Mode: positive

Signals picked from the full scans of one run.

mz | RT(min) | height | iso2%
224.012 | 20.46 | 4.7e5 | -
239.225 | 20.46 | 3.1e5 | -
327.008 | 20.46 | 3.1e5 | -
170.469 | 20.46 | 1.5e5 | -
204.967 | 20.52 | 1.0e6 | -
154.990 | 20.52 | 7.9e5 | -
284.911 | 20.52 | 6.5e5 | -
258.886 | 20.52 | 4.9e5 | -
171.993 | 20.52 | 3.1e5 | -
203.971 | 20.52 | 2.7e5 | -
276.897 | 20.52 | 2.3e5 | -
232.967 | 20.52 | 2.2e5 | -
229.097 | 20.52 | 1.9e5 | -
145.311 | 20.57 | 1.3e6 | -
237.185 | 20.57 | 7.2e5 | -
158.961 | 20.57 | 6.7e5 | -
214.090 | 20.57 | 6.3e5 | -
344.316 | 20.57 | 5.5e5 | -
217.998 | 20.57 | 5.1e5 | -
224.186 | 20.57 | 3.6e5 | -
199.975 | 20.57 | 3.5e5 | -
203.983 | 20.57 | 3.1e5 | -
167.013 | 20.57 | 2.7e5 | -
207.985 | 20.57 | 2.0e5 | -
181.996 | 20.57 | 1.9e5 | -
393.220 | 20.57 | 1.8e5 | -
238.935 | 20.57 | 1.8e5 | -
172.977 | 20.62 | 5.9e5 | -
226.012 | 20.62 | 5.5e5 | -
195.993 | 20.62 | 4.0e5 | -
219.195 | 20.62 | 3.4e5 | -
184.961 | 20.62 | 3.2e5 | -
197.993 | 20.62 | 2.5e5 | -
207.159 | 20.67 | 3.6e5 | -
295.976 | 20.67 | 1.7e5 | -
225.032 | 20.73 | 7.4e5 | -
375.134 | 20.73 | 5.7e5 | -
249.957 | 20.73 | 2.8e5 | -
187.959 | 20.73 | 2.3e5 | -
227.032 | 20.73 | 1.9e5 | -
